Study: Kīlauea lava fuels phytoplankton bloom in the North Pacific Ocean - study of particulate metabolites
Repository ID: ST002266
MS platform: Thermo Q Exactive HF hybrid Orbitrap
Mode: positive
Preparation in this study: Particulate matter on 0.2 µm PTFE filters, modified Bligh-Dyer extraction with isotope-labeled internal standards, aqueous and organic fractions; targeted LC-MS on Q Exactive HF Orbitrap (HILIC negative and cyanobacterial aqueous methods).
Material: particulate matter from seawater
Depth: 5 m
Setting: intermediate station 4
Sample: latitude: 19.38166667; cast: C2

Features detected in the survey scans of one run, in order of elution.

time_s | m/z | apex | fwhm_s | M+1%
273 | 248.1473 | 1.2e5 | 3 | -
273 | 231.1207 | 4.9e4 | 2 | -
274 | 120.0238 | 4.3e5 | 6 | -
274 | 94.5463 | 1.1e5 | 5 | -
274 | 456.1628 | 9.8e4 | 2 | -
274 | 157.0858 | 3.6e4 | 3 | -
274 | 95.0496 | 9.4e5 | 7 | -
274 | 156.9906 | 2.4e5 | 2 | -
274 | 216.0964 | 9.3e4 | 50 | -
274 | 167.9820 | 4.4e4 | 184 | -
275 | 534.3124 | 1.4e5 | 2 | 24
275 | 222.6085 | 4.6e4 | 2 | -
275 | 156.9906 | 2.3e5 | 1 | -
275 | 123.0457 | 6.6e4 | 4 | -
276 | 340.2596 | 5.2e4 | 2 | -
276 | 268.8813 | 3.9e4 | 55 | -
276 | 188.5634 | 1.8e5 | 24 | -
276 | 381.1374 | 1.0e5 | 3 | -
276 | 222.6070 | 5.2e4 | 6 | -
277 | 160.0304 | 1.0e5 | 22 | -
278 | 111.0206 | 5.5e5 | 3 | -
278 | 113.1076 | 6.9e4 | 146 | -
278 | 172.9961 | 3.9e4 | 10 | -
278 | 157.0859 | 4.4e4 | 6 | -
278 | 214.0639 | 3.6e4 | 25 | -
279 | 120.0238 | 4.2e5 | 9 | -
279 | 94.5461 | 1.3e5 | 11 | -
279 | 156.9906 | 2.5e5 | 4 | -
279 | 111.5221 | 5.7e4 | 5 | -
279 | 171.1014 | 3.8e4 | 5 | -
279 | 548.2917 | 7.4e4 | 2 | -
280 | 111.5380 | 4.3e4 | 6 | -
280 | 111.0206 | 6.0e5 | 6 | -
281 | 123.0458 | 5.9e4 | 8 | -
282 | 95.0496 | 8.6e5 | 9 | -
282 | 193.1021 | 1.5e5 | 3 | 14
282 | 171.1013 | 3.6e4 | 4 | -
283 | 348.0204 | 7.0e4 | 2 | -
284 | 156.9906 | 2.6e5 | 4 | -
284 | 118.1229 | 8.1e4 | 2 | -
284 | 179.1067 | 3.8e4 | 4 | -
284 | 197.1173 | 2.0e5 | 4 | 14
284 | 215.1278 | 4.5e4 | 3 | -
284 | 234.0930 | 3.6e4 | 3 | -
286 | 506.2995 | 1.8e5 | 2 | 21
286 | 94.5460 | 1.2e5 | 5 | -
286 | 123.0456 | 7.2e4 | 2 | -
286 | 111.5380 | 4.3e4 | 5 | -
287 | 564.3594 | 2.9e5 | 3 | 28
287 | 156.9906 | 2.7e5 | 2 | -
287 | 539.3794 | 8.9e4 | 3 | -
287 | 174.9946 | 1.4e5 | 444 | -
287 | 199.1328 | 8.8e4 | 3 | -
287 | 222.6086 | 4.3e4 | 4 | -
288 | 156.9906 | 2.5e5 | 4 | -
288 | 166.0801 | 4.4e4 | 3 | -
288 | 111.0205 | 5.9e5 | 6 | -
288 | 188.5634 | 1.6e5 | 3 | -
289 | 303.1777 | 9.9e4 | 3 | -
289 | 157.0858 | 4.1e4 | 3 | -
289 | 111.5379 | 4.1e4 | 3 | -
289 | 281.1958 | 3.8e4 | 2 | -
290 | 222.6067 | 5.4e4 | 5 | -
290 | 188.5633 | 1.4e5 | 2 | -
291 | 406.2437 | 5.4e4 | 7 | -
291 | 478.2202 | 5.1e4 | 3 | -
291 | 190.0582 | 4.7e4 | 17 | -
291 | 111.0206 | 6.2e5 | 9 | -
291 | 123.0458 | 7.0e4 | 6 | -
292 | 578.3385 | 9.5e4 | 2 | 29
292 | 120.0238 | 3.6e5 | 18 | -
292 | 172.9960 | 4.0e4 | 10 | -
292 | 188.5634 | 1.7e5 | 7 | -
292 | 173.9596 | 4.0e4 | 57 | -
293 | 99.0141 | 6.0e4 | 6 | -
293 | 111.5379 | 3.8e4 | 8 | -
293 | 95.0496 | 7.1e5 | 4 | -
293 | 103.9559 | 2.8e5 | 36 | -
293 | 195.1017 | 4.5e4 | 8 | -
293 | 119.0858 | 3.5e4 | 16 | -
293 | 597.4211 | 2.6e5 | 2 | 30
293 | 318.1876 | 5.1e4 | 2 | -
294 | 158.9861 | 1.3e5 | 313 | -
294 | 94.5461 | 1.2e5 | 6 | -
295 | 90.5074 | 4.0e4 | 137 | -
295 | 548.2719 | 2.4e5 | 3 | 34
295 | 134.0902 | 2.3e5 | 1 | -
296 | 95.0496 | 7.4e5 | 6 | -
296 | 212.1645 | 7.7e4 | 3 | -
296 | 183.1111 | 7.9e4 | 2 | -
296 | 222.6072 | 5.8e4 | 13 | -
296 | 98.9846 | 5.1e4 | 9 | -
296 | 307.0875 | 5.6e4 | 3 | -
296 | 157.0859 | 3.9e4 | 5 | -
297 | 151.5563 | 1.1e5 | 3 | -
297 | 111.5222 | 6.3e4 | 16 | -
297 | 198.1286 | 6.3e4 | 4 | -
297 | 266.0611 | 5.5e4 | 3 | -
297 | 99.0141 | 5.0e4 | 3 | -
297 | 592.3177 | 4.3e4 | 2 | -
